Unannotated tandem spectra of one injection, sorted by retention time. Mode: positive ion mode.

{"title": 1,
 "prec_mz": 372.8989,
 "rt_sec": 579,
 "mzs": [372.8991, 364.9789, 356.8851, 354.8852, 351.2154, 336.8754, 327.0128, 322.3931, 318.8797, 318.8561, 314.9054, 290.9413, 218.2121, 177.0166],
 "intensities": [342, 321, 359, 1000, 348, 299, 315, 321, 353, 397, 348, 337, 321, 321]}

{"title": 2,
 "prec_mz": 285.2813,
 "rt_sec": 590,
 "mzs": [285.2800, 270.0198, 269.9168, 262.9129, 260.9094, 251.9170, 221.9240, 219.8872, 217.0972, 210.0199, 200.0470, 167.1397, 144.1339, 106.0132],
 "intensities": [1000, 306, 957, 296, 521, 371, 296, 301, 285, 333, 376, 285, 323, 306]}

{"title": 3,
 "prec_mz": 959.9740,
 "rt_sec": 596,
 "mzs": [959.9675, 957.9697, 956.0807, 949.4871, 949.3277, 944.7188, 907.9096, 898.6084, 895.0941, 814.5589, 806.6876, 764.7054, 728.6907, 414.9081],
 "intensities": [1000, 110, 55, 76, 85, 73, 55, 73, 107, 107, 107, 88, 110, 152]}

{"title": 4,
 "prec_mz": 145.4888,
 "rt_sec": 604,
 "mzs": [142.9855, 140.9497, 134.9776, 134.9417, 133.9800, 130.0086, 125.9296, 124.9736, 115.9692, 106.9389, 104.0097, 97.9583, 88.9658, 88.9489],
 "intensities": [629, 190, 215, 195, 1000, 215, 268, 512, 483, 249, 219, 195, 234, 210]}

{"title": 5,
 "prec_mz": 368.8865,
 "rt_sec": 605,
 "mzs": [360.8416, 354.8817, 344.4017, 338.3749, 336.8735, 319.8912, 310.8808, 309.8892, 302.8985, 298.9101, 297.8966, 259.2397, 135.1197, 123.0116],
 "intensities": [287, 1000, 309, 265, 403, 271, 271, 343, 287, 265, 309, 276, 309, 348]}

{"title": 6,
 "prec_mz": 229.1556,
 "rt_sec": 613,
 "mzs": [223.0127, 212.9194, 200.9426, 199.9767, 197.9176, 194.9086, 193.1313, 186.9922, 167.0755, 163.0077, 159.1205, 158.0035, 155.9054, 146.9197],
 "intensities": [467, 673, 1000, 514, 486, 776, 514, 514, 467, 505, 467, 458, 626, 533]}

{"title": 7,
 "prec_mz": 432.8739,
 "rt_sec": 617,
 "mzs": [424.2422, 414.8495, 412.8855, 396.8453, 396.8145, 377.2092, 376.9543, 363.3551, 341.8600, 331.8436, 331.2569, 298.8864, 232.9315, 121.8454],
 "intensities": [685, 986, 1000, 644, 753, 808, 877, 658, 781, 740, 712, 768, 685, 685]}

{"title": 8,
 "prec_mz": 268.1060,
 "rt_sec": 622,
 "mzs": [268.1062, 248.9431, 248.0777, 242.8861, 240.9280, 240.0027, 230.9827, 224.9837, 198.9574, 168.9810, 137.0666, 136.0624, 111.0461, 109.1051],
 "intensities": [586, 188, 188, 192, 207, 199, 195, 195, 338, 259, 180, 1000, 177, 188]}

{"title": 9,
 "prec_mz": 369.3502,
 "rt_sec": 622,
 "mzs": [359.8983, 354.8867, 336.8744, 330.3924, 319.8989, 291.9471, 281.1901, 273.9466, 252.8812, 234.0927, 233.0774, 198.9602, 145.0191, 112.8496],
 "intensities": [295, 1000, 892, 301, 289, 313, 283, 289, 283, 295, 343, 283, 295, 313]}

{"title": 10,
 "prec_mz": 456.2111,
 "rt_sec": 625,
 "mzs": [446.8457, 418.4976, 408.3512, 406.8534, 397.8517, 387.8597, 386.8498, 376.8344, 372.4035, 363.9162, 359.8715, 358.8384, 198.1193, 161.0685],
 "intensities": [1000, 742, 557, 546, 567, 577, 516, 577, 598, 577, 670, 526, 587, 516]}

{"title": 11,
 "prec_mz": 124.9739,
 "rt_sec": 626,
 "mzs": [117.9622, 115.9693],
 "intensities": [885, 1000]}

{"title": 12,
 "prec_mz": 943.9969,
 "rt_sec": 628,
 "mzs": [943.9907, 872.5310, 870.7928, 839.2145, 818.6684, 809.1300, 758.7715, 758.7223, 757.9390, 723.7704, 714.3463, 701.6819, 696.7330, 385.9230],
 "intensities": [1000, 126, 92, 89, 95, 92, 84, 224, 89, 98, 98, 103, 95, 170]}

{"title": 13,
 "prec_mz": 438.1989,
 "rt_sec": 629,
 "mzs": [407.9491, 396.8878, 382.8697, 379.9177, 366.8434, 350.3552, 350.2435, 346.8311, 342.8496, 339.8657, 331.2131, 316.9420, 304.8679, 274.8522],
 "intensities": [657, 1000, 525, 505, 495, 485, 505, 616, 545, 515, 515, 535, 505, 505]}

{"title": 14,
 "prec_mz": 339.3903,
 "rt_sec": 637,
 "mzs": [316.3900, 312.9113, 308.9115, 301.3741, 300.8978, 299.8930, 281.8888, 280.9164, 269.9141, 260.9303, 225.8973, 223.9227, 215.8887, 212.9820],
 "intensities": [606, 556, 596, 646, 565, 525, 1000, 606, 596, 626, 586, 545, 565, 596]}

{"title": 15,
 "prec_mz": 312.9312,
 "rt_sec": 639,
 "mzs": [312.9267, 299.9049, 295.9169, 294.9198, 276.9087, 273.9562, 270.9228, 269.9318, 258.8982, 230.9111, 230.0143, 221.9212, 214.9954, 172.1160],
 "intensities": [823, 196, 189, 1000, 797, 136, 136, 132, 421, 146, 129, 151, 139, 127]}

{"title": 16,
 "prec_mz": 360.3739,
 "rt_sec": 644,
 "mzs": [356.8966, 340.8648, 337.3804, 336.9312, 331.8612, 329.8822, 299.9000, 291.8922, 290.9279, 288.8994, 281.8904, 249.9038, 246.9445, 223.8808],
 "intensities": [613, 516, 527, 731, 538, 850, 1000, 516, 656, 709, 624, 677, 634, 581]}

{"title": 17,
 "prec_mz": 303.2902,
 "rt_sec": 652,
 "mzs": [272.9330, 261.9495, 261.9076, 260.9460, 252.9123, 226.9266, 208.9173, 206.0096, 196.9171, 194.9571, 185.1256, 167.8063, 152.9616, 137.9853],
 "intensities": [351, 331, 1000, 325, 344, 370, 299, 338, 318, 325, 338, 448, 305, 364]}

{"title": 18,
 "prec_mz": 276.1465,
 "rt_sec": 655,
 "mzs": [274.2687, 252.9661, 249.9415, 236.9494, 236.0682, 234.9530, 226.2469, 216.9696, 216.9431, 198.9306, 185.9247, 180.9485, 178.0395, 152.9503],
 "intensities": [281, 437, 270, 356, 356, 1000, 368, 287, 466, 454, 293, 833, 276, 281]}

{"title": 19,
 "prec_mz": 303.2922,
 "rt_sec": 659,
 "mzs": [276.9303, 263.9079, 261.9110, 260.9977, 255.9455, 245.8955, 230.0505, 225.9212, 223.9197, 208.9779, 203.9169, 193.9837, 151.9696, 133.9800],
 "intensities": [491, 1000, 815, 500, 509, 629, 481, 500, 537, 491, 491, 546, 491, 629]}

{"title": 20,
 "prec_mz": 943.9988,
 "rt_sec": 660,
 "mzs": [943.9905, 914.3638, 890.6193, 889.6046, 870.1240, 861.5851, 850.7372, 846.7507, 832.3319, 823.6328, 785.2695, 772.2429, 729.7436, 726.6092],
 "intensities": [1000, 152, 134, 94, 106, 100, 88, 64, 125, 128, 115, 112, 79, 97]}

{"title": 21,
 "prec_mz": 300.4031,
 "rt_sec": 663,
 "mzs": [291.0363, 272.9362, 260.9074, 257.2454, 252.9407, 248.9393, 242.9168, 240.9057, 239.9312, 234.8961, 233.9004, 222.0749, 221.9356, 154.0310],
 "intensities": [471, 654, 894, 1000, 510, 490, 490, 490, 586, 519, 471, 461, 586, 644]}

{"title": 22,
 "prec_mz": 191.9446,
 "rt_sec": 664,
 "mzs": [180.9923, 174.9744, 170.9696, 167.9945, 152.9511, 148.8352, 146.0410, 144.1005, 142.9877, 136.9337, 135.9394, 134.9420, 130.9606, 128.0138],
 "intensities": [703, 549, 659, 505, 780, 483, 494, 450, 472, 1000, 593, 901, 648, 539]}

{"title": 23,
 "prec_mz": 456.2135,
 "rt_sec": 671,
 "mzs": [440.8454, 439.1958, 438.1916, 425.8413, 404.8620, 384.8964, 378.8483, 370.8737, 364.9680, 331.8941, 293.1273, 278.8568, 276.1424, 238.9375],
 "intensities": [500, 546, 1000, 461, 438, 446, 423, 438, 516, 408, 446, 385, 385, 446]}

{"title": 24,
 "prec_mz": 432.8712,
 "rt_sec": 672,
 "mzs": [432.8719, 414.8526, 385.8606, 378.8950, 375.8581, 370.6667, 369.3506, 355.8755, 355.1967, 337.8740, 332.8596, 330.3883, 254.0525, 146.0578],
 "intensities": [1000, 735, 531, 561, 561, 571, 531, 521, 612, 571, 531, 582, 643, 551]}

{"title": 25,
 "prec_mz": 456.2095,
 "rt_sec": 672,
 "mzs": [438.2037, 420.1755, 410.9233, 379.3287, 371.8432, 363.1122, 327.9094, 321.8972, 317.9094, 312.1131, 305.8342, 276.1435, 258.1489, 235.0672],
 "intensities": [1000, 565, 609, 609, 609, 609, 641, 630, 609, 674, 598, 554, 663, 576]}

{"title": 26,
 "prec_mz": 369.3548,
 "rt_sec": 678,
 "mzs": [367.2433, 354.8804, 337.3840, 331.8900, 328.8930, 327.9270, 319.9052, 317.9659, 302.8706, 297.9582, 258.2254, 242.9414, 236.0651, 202.9436],
 "intensities": [486, 1000, 504, 542, 495, 468, 468, 486, 495, 486, 542, 468, 459, 532]}

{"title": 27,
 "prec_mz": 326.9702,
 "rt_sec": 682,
 "mzs": [324.2962, 320.9167, 308.9167, 289.8875, 286.2802, 285.2759, 269.2884, 268.2743, 265.9825, 264.9002, 258.8973, 257.2007, 230.9834, 158.9952],
 "intensities": [428, 491, 536, 455, 821, 1000, 464, 714, 562, 447, 428, 447, 464, 518]}

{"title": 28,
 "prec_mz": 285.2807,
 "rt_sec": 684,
 "mzs": [285.2805, 278.9267, 270.9222, 269.9194, 260.9123, 256.2577, 251.9213, 245.8927, 240.9279, 234.9552, 209.0069, 173.9711, 167.1451, 124.9718],
 "intensities": [635, 469, 504, 1000, 878, 469, 530, 617, 469, 705, 487, 469, 469, 487]}

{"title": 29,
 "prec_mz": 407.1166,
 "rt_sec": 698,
 "mzs": [407.1182, 404.1180, 385.9194, 382.8894, 375.9084, 370.8545, 357.2314, 341.2327, 337.9400, 328.9115, 308.9518, 280.9465, 195.9667, 168.9835],
 "intensities": [1000, 427, 442, 384, 391, 427, 391, 638, 398, 427, 391, 384, 377, 420]}

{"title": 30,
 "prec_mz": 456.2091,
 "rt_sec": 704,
 "mzs": [438.1929, 432.2102, 427.1803, 397.8531, 382.1931, 363.8631, 351.3688, 330.9020, 320.8776, 309.8229, 294.9314, 292.8242, 276.1420, 193.9533],
 "intensities": [493, 372, 406, 358, 439, 487, 406, 344, 365, 358, 351, 351, 1000, 406]}

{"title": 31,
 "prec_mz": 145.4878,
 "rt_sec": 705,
 "mzs": [142.9853, 134.9788, 134.9438, 133.9799, 130.0042, 125.9869, 124.9743, 116.9341, 115.9668, 106.9609, 97.9524, 97.0000, 93.0450, 88.9528],
 "intensities": [586, 247, 242, 1000, 204, 355, 677, 263, 500, 301, 220, 317, 194, 312]}

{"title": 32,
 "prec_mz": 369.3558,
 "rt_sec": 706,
 "mzs": [355.8848, 354.8833, 341.2346, 339.9353, 336.8773, 331.3831, 329.8748, 328.3956, 310.3725, 290.9090, 243.1678, 193.9476, 180.9521, 138.9520],
 "intensities": [345, 1000, 435, 345, 625, 339, 322, 381, 322, 333, 339, 375, 315, 375]}

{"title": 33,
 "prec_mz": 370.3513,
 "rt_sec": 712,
 "mzs": [354.8833, 336.8685, 329.3873, 320.8878, 318.8621, 317.9019, 301.9090, 232.9341, 221.2221, 211.9583, 206.0666, 172.1131, 166.9571, 98.8658],
 "intensities": [1000, 365, 271, 284, 373, 227, 227, 276, 236, 271, 231, 271, 249, 240]}

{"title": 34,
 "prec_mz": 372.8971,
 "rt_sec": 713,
 "mzs": [372.8947, 355.8806, 354.8871, 336.8771, 330.3769, 329.8788, 327.8805, 297.8623, 294.9107, 294.2314, 265.2142, 258.9196, 228.1238, 204.0248],
 "intensities": [1000, 396, 848, 418, 249, 249, 294, 316, 266, 271, 260, 249, 254, 299]}

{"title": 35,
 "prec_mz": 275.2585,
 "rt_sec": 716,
 "mzs": [260.9109, 258.9612, 250.9079, 248.9377, 240.9276, 234.9534, 232.9295, 216.9391, 178.9272, 170.9671, 158.9575, 158.9307, 136.1714, 135.9440],
 "intensities": [256, 295, 338, 303, 252, 1000, 359, 248, 252, 321, 329, 248, 295, 256]}

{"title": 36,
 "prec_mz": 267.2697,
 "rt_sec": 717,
 "mzs": [258.9452, 250.8984, 246.9321, 246.9026, 221.9187, 219.9668, 216.9536, 207.0587, 203.9168, 169.0868, 164.0200, 156.8880, 136.0605, 122.0743],
 "intensities": [457, 425, 433, 386, 370, 433, 386, 378, 441, 425, 378, 370, 1000, 402]}

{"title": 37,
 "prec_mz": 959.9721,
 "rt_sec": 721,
 "mzs": [959.9668, 958.3452, 957.9819, 954.1628, 945.5504, 918.6627, 845.0901, 828.6002, 797.7587, 754.3456, 728.6530, 718.7225, 421.6524, 205.0259],
 "intensities": [1000, 44, 44, 75, 39, 61, 70, 46, 81, 50, 50, 79, 94, 40]}

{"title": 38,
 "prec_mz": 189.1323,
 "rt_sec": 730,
 "mzs": [172.9778, 170.9655, 164.9815, 162.0600, 161.9554, 157.1021, 156.9652, 151.0122, 147.0424, 143.9834, 142.1184, 141.8553, 133.9752, 119.9687],
 "intensities": [598, 696, 630, 663, 554, 663, 543, 696, 511, 685, 1000, 609, 500, 565]}

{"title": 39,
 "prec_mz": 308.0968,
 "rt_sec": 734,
 "mzs": [308.0944, 299.8290, 290.9110, 286.0869, 276.0967, 268.9163, 248.7388, 229.0650, 228.0937, 219.0210, 158.9926, 147.0932, 139.0411, 97.9661],
 "intensities": [1000, 235, 243, 222, 230, 226, 247, 243, 239, 350, 259, 243, 218, 226]}

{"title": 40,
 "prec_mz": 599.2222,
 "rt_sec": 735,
 "mzs": [599.2170, 597.2223, 597.1899, 596.6684, 578.3325, 566.6732, 505.4784, 457.1375, 406.0872, 351.9914, 349.0794, 292.8683, 165.0047, 104.8654],
 "intensities": [1000, 260, 238, 364, 268, 212, 212, 193, 230, 201, 204, 193, 204, 201]}

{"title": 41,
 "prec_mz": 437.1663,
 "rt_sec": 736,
 "mzs": [437.1621, 434.1648, 378.8855, 375.1331, 372.8708, 352.3084, 344.8741, 340.0671, 323.7408, 276.0899, 265.0294, 256.0789, 184.0581, 154.0385],
 "intensities": [1000, 175, 204, 170, 162, 162, 155, 142, 147, 240, 165, 173, 150, 180]}

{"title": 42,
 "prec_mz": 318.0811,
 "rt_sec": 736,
 "mzs": [318.0787, 310.1901, 298.9821, 297.9719, 296.9908, 288.9195, 238.0740, 232.0546, 231.0377, 229.0768, 223.0334, 194.0897, 140.0231, 135.0410],
 "intensities": [1000, 265, 296, 269, 260, 265, 251, 260, 265, 251, 273, 256, 256, 273]}

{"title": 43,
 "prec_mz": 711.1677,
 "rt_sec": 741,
 "mzs": [711.1604, 709.5696, 667.1631, 666.1530, 665.1597, 607.4948, 525.1072, 499.1039, 437.0944, 363.0640, 279.0420, 261.0257, 248.0177, 136.0646],
 "intensities": [221, 255, 209, 403, 1000, 228, 281, 213, 251, 221, 289, 270, 240, 217]}

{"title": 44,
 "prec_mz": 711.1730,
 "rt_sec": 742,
 "mzs": [711.1644, 669.1444, 667.1669, 666.1689, 665.1602, 638.1984, 526.1237, 525.1174, 510.5258, 486.9021, 397.1586, 321.0440, 279.0375, 159.0000],
 "intensities": [379, 230, 233, 221, 1000, 194, 200, 245, 206, 182, 185, 373, 376, 278]}

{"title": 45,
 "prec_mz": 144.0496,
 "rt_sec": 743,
 "mzs": [144.0469, 133.9809, 129.9178, 126.1103, 126.0456, 124.9755, 124.0350, 119.0490, 117.0049, 115.9702, 113.0275, 112.0163, 97.9562, 45.0074],
 "intensities": [1000, 933, 160, 113, 191, 639, 139, 217, 258, 283, 423, 108, 217, 247]}

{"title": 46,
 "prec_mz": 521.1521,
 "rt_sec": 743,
 "mzs": [518.1489, 477.5033, 432.1353, 413.8472, 341.0473, 333.0864, 311.0841, 307.0316, 290.0972, 278.9494, 252.0518, 242.0741, 227.0764, 212.0394],
 "intensities": [332, 316, 306, 357, 368, 1000, 326, 435, 306, 301, 518, 368, 306, 492]}

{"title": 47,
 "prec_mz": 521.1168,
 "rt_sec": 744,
 "mzs": [521.1160, 512.1541, 508.0125, 507.4850, 498.5005, 484.9731, 461.3314, 397.0795, 334.0823, 333.0843, 316.6586, 287.1542, 176.1049, 97.0313],
 "intensities": [1000, 289, 303, 492, 512, 328, 293, 279, 318, 652, 299, 318, 368, 358]}

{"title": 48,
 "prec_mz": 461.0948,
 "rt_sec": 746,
 "mzs": [461.0937, 442.0775, 437.6517, 435.6941, 413.6812, 411.6853, 309.1506, 290.8998, 281.1528, 279.0656, 235.0273, 197.0007, 156.0271, 127.0434],
 "intensities": [871, 729, 694, 694, 706, 624, 647, 612, 706, 612, 1000, 729, 765, 729]}

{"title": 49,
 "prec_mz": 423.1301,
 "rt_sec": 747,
 "mzs": [423.1265, 421.2002, 420.8890, 399.1153, 377.8772, 374.8714, 371.1108, 322.1826, 322.0969, 279.1256, 262.0622, 243.1275, 213.0138, 159.0753],
 "intensities": [1000, 274, 207, 207, 218, 214, 229, 222, 207, 259, 229, 214, 229, 207]}

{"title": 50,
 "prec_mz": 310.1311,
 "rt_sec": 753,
 "mzs": [310.1279, 308.1273, 299.9083, 294.9171, 276.9053, 273.8903, 253.0074, 251.0371, 235.1190, 209.0756, 160.0729, 158.1011, 136.0664, 127.0234],
 "intensities": [432, 436, 207, 721, 1000, 193, 204, 189, 207, 229, 296, 189, 200, 400]}

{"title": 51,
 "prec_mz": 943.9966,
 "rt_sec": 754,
 "mzs": [943.9955, 833.3938, 800.4915, 794.1116, 772.5579, 746.6740, 730.9853, 701.1921, 681.9030, 643.1022, 567.5685, 449.1061, 444.1336, 238.0650],
 "intensities": [1000, 434, 395, 411, 349, 341, 488, 388, 333, 403, 380, 333, 333, 372]}

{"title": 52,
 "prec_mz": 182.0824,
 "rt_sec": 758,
 "mzs": [163.9587, 158.0259, 150.0995, 143.9978, 140.0725, 134.9448, 133.9775, 133.9316, 127.0323, 115.9659, 109.0138, 106.9593, 104.0628, 54.0416],
 "intensities": [418, 431, 390, 384, 356, 459, 1000, 411, 418, 932, 356, 390, 390, 370]}

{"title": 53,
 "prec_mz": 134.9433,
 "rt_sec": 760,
 "mzs": [134.9440, 125.1050, 124.9715, 119.0642, 115.9702, 110.0337, 106.9623],
 "intensities": [915, 390, 983, 373, 983, 882, 1000]}

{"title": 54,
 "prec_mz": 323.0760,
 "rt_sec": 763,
 "mzs": [285.2840, 267.0734, 251.9139, 238.1510, 231.9942, 229.9898, 216.0260, 195.9861, 189.9713, 182.9859, 181.0030, 180.0463, 148.0718, 146.0963],
 "intensities": [1000, 361, 331, 367, 343, 337, 337, 337, 361, 331, 343, 410, 367, 380]}

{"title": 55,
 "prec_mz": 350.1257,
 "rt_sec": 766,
 "mzs": [348.1504, 305.0831, 305.0588, 304.0210, 300.8871, 295.0898, 286.9756, 237.1329, 222.0188, 218.1534, 216.0844, 207.1159, 190.0452, 67.9874],
 "intensities": [836, 820, 836, 955, 910, 1000, 791, 970, 776, 806, 791, 895, 776, 776]}

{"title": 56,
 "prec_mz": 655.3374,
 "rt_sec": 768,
 "mzs": [655.3372, 626.3033, 615.6302, 540.9593, 493.2909, 384.1666, 301.0424, 284.0316, 276.1429, 266.0869, 265.0885, 251.0969, 211.1050, 116.0816],
 "intensities": [1000, 232, 232, 232, 308, 225, 225, 217, 210, 275, 348, 217, 221, 246]}

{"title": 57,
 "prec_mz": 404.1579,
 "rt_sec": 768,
 "mzs": [391.7784, 390.1817, 385.2198, 372.1153, 351.6816, 341.1133, 330.0697, 307.0804, 297.9857, 287.1129, 257.0289, 232.0638, 211.0704, 168.0770],
 "intensities": [738, 524, 534, 515, 534, 573, 544, 524, 650, 1000, 573, 582, 515, 553]}

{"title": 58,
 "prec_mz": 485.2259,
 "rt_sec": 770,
 "mzs": [485.2223, 483.2226, 476.8951, 464.8685, 454.1187, 446.8158, 436.9364, 418.9774, 401.6503, 391.0858, 318.0723, 274.1140, 207.0901, 193.0489],
 "intensities": [994, 562, 366, 621, 392, 392, 405, 386, 386, 458, 366, 359, 412, 1000]}

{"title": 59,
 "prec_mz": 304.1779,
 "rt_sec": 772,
 "mzs": [302.1306, 295.1123, 287.0364, 272.0665, 269.9284, 261.1618, 245.9673, 245.0947, 218.0596, 204.9235, 191.0502, 159.1131, 120.0849, 116.1117],
 "intensities": [1000, 476, 532, 468, 557, 557, 500, 484, 541, 468, 460, 573, 484, 564]}

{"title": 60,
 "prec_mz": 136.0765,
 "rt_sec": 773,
 "mzs": [133.9779, 133.9363, 133.8649, 124.9739, 119.0513, 119.0209, 116.9340, 115.9660, 106.9607, 94.8824],
 "intensities": [1000, 664, 523, 785, 122, 561, 159, 944, 580, 439]}

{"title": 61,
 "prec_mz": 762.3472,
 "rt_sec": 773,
 "mzs": [762.3430, 719.5044, 716.6182, 688.5151, 677.2263, 667.9828, 636.7778, 454.2535, 437.2320, 311.1243, 309.1230, 147.0431, 143.0282, 95.0510],
 "intensities": [1000, 198, 246, 230, 198, 198, 187, 325, 242, 325, 182, 349, 226, 218]}

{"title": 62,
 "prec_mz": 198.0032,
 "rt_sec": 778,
 "mzs": [198.0022, 196.0955, 192.9957, 179.9907, 176.9858, 176.0495, 174.9821, 156.9715, 151.9279, 149.0367, 138.9599, 137.0967, 120.9545, 100.0760],
 "intensities": [709, 529, 413, 1000, 355, 368, 948, 406, 400, 355, 929, 387, 606, 348]}

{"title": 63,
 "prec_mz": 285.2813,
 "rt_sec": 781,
 "mzs": [285.2777, 283.1878, 272.8864, 266.1385, 261.9121, 255.0840, 255.0459, 234.0498, 232.0883, 226.0865, 225.0740, 182.0743, 171.0686, 124.0728],
 "intensities": [635, 297, 292, 1000, 292, 297, 333, 286, 286, 302, 792, 401, 286, 370]}

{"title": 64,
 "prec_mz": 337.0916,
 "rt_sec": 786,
 "mzs": [337.0907, 329.0883, 321.1128, 320.9988, 308.9132, 294.9189, 277.8845, 267.0346, 251.9078, 250.9176, 239.0513, 146.0387, 120.0866, 112.9932],
 "intensities": [1000, 231, 231, 212, 208, 531, 223, 219, 215, 246, 231, 208, 396, 227]}

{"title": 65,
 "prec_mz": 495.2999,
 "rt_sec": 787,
 "mzs": [495.2950, 492.2014, 462.9868, 414.7669, 409.4533, 406.1037, 396.9770, 396.1571, 355.1070, 230.9747, 212.1673, 204.1003, 115.0853, 112.1157],
 "intensities": [1000, 244, 239, 248, 278, 248, 261, 244, 339, 248, 239, 261, 239, 248]}

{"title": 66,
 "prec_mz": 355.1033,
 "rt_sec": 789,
 "mzs": [355.1012, 330.6994, 309.8193, 309.0846, 290.8942, 279.0475, 276.9337, 248.9366, 230.9248, 225.0434, 208.0090, 204.0930, 182.9994, 181.0394],
 "intensities": [1000, 348, 332, 315, 309, 309, 354, 563, 392, 304, 321, 359, 304, 337]}

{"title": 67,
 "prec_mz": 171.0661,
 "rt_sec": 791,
 "mzs": [158.0435, 154.9913, 146.9726, 142.9850, 134.9397, 133.9777, 130.9901, 130.0117, 124.9712, 124.1126, 124.0705, 116.9339, 115.9731, 106.9594],
 "intensities": [555, 536, 482, 646, 627, 782, 527, 1000, 509, 500, 518, 618, 591, 482]}

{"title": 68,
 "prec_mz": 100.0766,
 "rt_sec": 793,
 "mzs": [100.0761, 90.5221, 50.0335, 49.4919],
 "intensities": [1000, 398, 352, 242]}

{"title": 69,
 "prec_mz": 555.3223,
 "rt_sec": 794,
 "mzs": [555.3193, 553.2853, 552.6986, 463.9840, 432.1314, 392.0897, 368.0521, 319.1966, 221.0479, 191.0673, 163.0778, 163.0382, 129.1347, 112.0879],
 "intensities": [1000, 252, 241, 226, 211, 215, 241, 281, 230, 478, 359, 259, 263, 215]}

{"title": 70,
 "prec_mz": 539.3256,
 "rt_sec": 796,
 "mzs": [539.3233, 537.6249, 507.4971, 500.2202, 498.5153, 454.4370, 446.6732, 428.8632, 293.9075, 248.1289, 166.8674, 152.0750, 116.1203, 52.8971],
 "intensities": [1000, 271, 462, 298, 320, 240, 280, 365, 258, 249, 258, 298, 253, 276]}

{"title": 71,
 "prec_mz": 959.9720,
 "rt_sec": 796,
 "mzs": [959.9678, 956.2904, 866.2212, 850.6505, 821.9899, 782.2239, 711.9724, 707.2569, 667.9211, 559.7066, 501.6002, 494.1312, 248.1088, 247.0885],
 "intensities": [932, 729, 881, 763, 983, 746, 695, 763, 695, 831, 1000, 813, 780, 848]}

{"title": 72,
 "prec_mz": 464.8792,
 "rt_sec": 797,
 "mzs": [453.0898, 447.8740, 439.4808, 409.2439, 381.1089, 372.1234, 359.8828, 341.0549, 333.0619, 230.7388, 158.0261, 150.0656, 145.0285, 127.0414],
 "intensities": [691, 1000, 691, 631, 643, 988, 727, 870, 846, 893, 750, 643, 631, 643]}

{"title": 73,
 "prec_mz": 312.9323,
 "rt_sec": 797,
 "mzs": [312.9284, 308.1622, 299.9084, 297.9142, 294.9215, 277.9024, 276.9044, 266.0734, 260.9189, 258.8946, 253.0898, 229.1554, 202.0015, 194.0502],
 "intensities": [762, 250, 250, 296, 592, 277, 1000, 215, 300, 296, 246, 219, 215, 235]}

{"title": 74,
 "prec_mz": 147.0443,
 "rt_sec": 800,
 "mzs": [142.9995, 134.9395, 133.9827, 133.9592, 130.0065, 124.9982, 124.9757, 123.9641, 116.0369, 115.9680, 107.9634, 106.9593, 101.1132, 88.9526],
 "intensities": [351, 366, 1000, 176, 496, 229, 435, 656, 458, 443, 466, 267, 252, 382]}

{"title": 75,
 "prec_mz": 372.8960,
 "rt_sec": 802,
 "mzs": [372.8956, 371.1546, 366.9461, 354.8839, 337.1649, 330.3664, 326.9769, 319.0663, 318.8703, 276.1627, 185.0904, 178.0396, 159.0904, 89.0389],
 "intensities": [606, 633, 615, 1000, 560, 624, 560, 587, 817, 532, 551, 560, 532, 523]}

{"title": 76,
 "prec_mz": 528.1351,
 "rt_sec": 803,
 "mzs": [528.1283, 525.6323, 515.6257, 422.1872, 418.8226, 354.0877, 349.0049, 347.0929, 334.9007, 300.0355, 290.0532, 267.0927, 212.0713, 176.8843],
 "intensities": [1000, 573, 582, 491, 491, 491, 555, 827, 591, 500, 500, 545, 536, 564]}

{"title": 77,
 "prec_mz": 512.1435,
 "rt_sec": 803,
 "mzs": [512.1390, 510.1708, 509.4601, 509.2719, 456.1044, 450.1348, 426.4976, 402.3680, 397.1110, 378.0550, 334.9880, 283.1473, 281.0327, 255.9389],
 "intensities": [718, 650, 1000, 796, 553, 534, 543, 622, 592, 738, 612, 563, 534, 563]}

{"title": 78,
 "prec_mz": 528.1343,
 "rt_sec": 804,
 "mzs": [528.1324, 501.9564, 495.5070, 493.2859, 492.8424, 479.8055, 477.0908, 426.6704, 363.0779, 347.1004, 266.0184, 238.0343, 221.1099, 110.0943],
 "intensities": [1000, 227, 244, 236, 277, 231, 260, 252, 277, 252, 240, 248, 219, 223]}

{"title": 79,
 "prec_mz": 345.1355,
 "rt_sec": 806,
 "mzs": [345.1345, 327.1199, 317.0978, 302.9125, 301.1267, 285.1250, 262.1042, 200.0359, 185.0797, 184.0178, 179.0008, 173.0356, 164.0344, 150.0534],
 "intensities": [572, 565, 427, 572, 862, 884, 471, 580, 630, 413, 435, 427, 1000, 536]}

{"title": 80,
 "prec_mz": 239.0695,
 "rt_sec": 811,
 "mzs": [239.0658, 231.9400, 230.0620, 226.1666, 223.1170, 218.0627, 196.0690, 195.1046, 177.0543, 164.0813, 162.0444, 151.0394, 123.0868, 96.9981],
 "intensities": [413, 393, 653, 387, 380, 433, 1000, 440, 420, 373, 420, 487, 380, 393]}

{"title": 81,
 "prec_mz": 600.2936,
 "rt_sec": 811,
 "mzs": [600.2862, 598.2620, 589.0295, 584.9287, 513.7044, 507.1201, 504.4109, 501.4313, 471.1021, 455.2697, 309.0902, 282.1581, 204.0956, 198.0326],
 "intensities": [1000, 356, 344, 337, 344, 337, 344, 337, 337, 436, 337, 344, 546, 337]}

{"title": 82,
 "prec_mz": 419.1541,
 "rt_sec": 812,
 "mzs": [419.1514, 411.1536, 377.7773, 375.8661, 373.8175, 342.0954, 331.7023, 321.0987, 315.1214, 271.0638, 238.0653, 228.1030, 208.0361, 121.1044],
 "intensities": [1000, 371, 400, 393, 443, 464, 386, 371, 443, 407, 379, 436, 371, 393]}

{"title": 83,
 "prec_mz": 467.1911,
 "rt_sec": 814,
 "mzs": [467.1891, 444.9138, 406.8133, 405.6868, 373.9365, 372.9333, 358.9401, 279.1474, 262.0131, 245.7741, 229.0109, 211.0908, 202.0212, 199.2014],
 "intensities": [1000, 146, 154, 172, 148, 141, 177, 138, 169, 156, 141, 156, 148, 138]}

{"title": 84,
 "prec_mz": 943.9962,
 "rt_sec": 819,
 "mzs": [943.9902, 904.4738, 898.6690, 897.6080, 869.5204, 829.1280, 673.6755, 624.0590, 515.0801, 389.0162, 367.0481, 205.0959, 151.1763, 125.0565],
 "intensities": [1000, 274, 255, 250, 293, 245, 279, 298, 293, 312, 250, 481, 312, 240]}

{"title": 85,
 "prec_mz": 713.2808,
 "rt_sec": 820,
 "mzs": [528.6191, 517.8957, 510.2341, 496.6898, 478.5255, 452.0684, 291.0976, 206.0974, 205.0986, 190.0974, 189.0773, 188.0716, 170.0658, 159.0875],
 "intensities": [203, 203, 207, 238, 218, 207, 199, 368, 1000, 211, 360, 893, 218, 203]}

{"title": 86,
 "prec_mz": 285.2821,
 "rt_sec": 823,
 "mzs": [285.2787, 279.0757, 260.9147, 258.2479, 254.0302, 252.9567, 248.0491, 242.0588, 224.0594, 201.0441, 177.0532, 171.1361, 151.1150, 146.0193],
 "intensities": [1000, 403, 415, 447, 390, 403, 377, 484, 358, 371, 421, 358, 390, 358]}

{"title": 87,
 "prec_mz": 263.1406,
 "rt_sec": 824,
 "mzs": [263.1413, 261.1473, 260.0410, 244.9395, 244.0993, 244.0575, 223.0366, 202.0410, 198.1108, 197.0658, 180.9790, 170.0503, 132.1019, 119.0860],
 "intensities": [463, 545, 537, 1000, 455, 478, 470, 470, 560, 418, 425, 418, 739, 418]}

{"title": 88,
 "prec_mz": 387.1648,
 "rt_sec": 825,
 "mzs": [387.1602, 357.0022, 327.8735, 323.0654, 321.8653, 300.8910, 293.0966, 289.2412, 268.0529, 267.7762, 234.0803, 227.0318, 185.1258, 184.0018],
 "intensities": [1000, 207, 200, 285, 193, 186, 200, 197, 210, 230, 214, 203, 190, 234]}

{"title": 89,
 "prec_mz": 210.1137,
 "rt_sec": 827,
 "mzs": [210.1127, 194.9092, 170.0426, 166.9574, 159.0630, 156.9500, 149.0513, 143.9837, 139.9738, 133.9808, 125.9363, 124.9744, 107.0500, 106.9627],
 "intensities": [561, 303, 253, 303, 267, 253, 281, 281, 258, 1000, 249, 778, 249, 452]}

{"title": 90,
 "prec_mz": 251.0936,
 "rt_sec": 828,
 "mzs": [244.0683, 234.9511, 230.9332, 224.0805, 224.0577, 217.9368, 216.9396, 202.9637, 198.9303, 191.0674, 172.9677, 167.0422, 149.0343, 147.1078],
 "intensities": [104, 1000, 140, 123, 182, 154, 513, 127, 281, 123, 109, 100, 111, 106]}

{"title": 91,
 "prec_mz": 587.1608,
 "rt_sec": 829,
 "mzs": [587.1626, 585.3181, 509.4171, 506.6510, 417.9363, 399.1284, 382.0609, 380.1311, 359.0004, 353.0896, 329.0844, 217.1530, 114.0485, 73.9290],
 "intensities": [1000, 189, 162, 165, 204, 275, 177, 168, 201, 159, 234, 180, 177, 171]}

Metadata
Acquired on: maXis
Study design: Mass spectrometry of mouse samples from a maternal immune stimulation model of autism. Samples cover feces, intestine, cecum, brain and serum, plus plant feed and control runs.
Material: plant feed
Run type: medium control
Dose: 8 mg per 100 uL
Title: Autism MIA mouse model 20140808
Tags: proteomics
Repository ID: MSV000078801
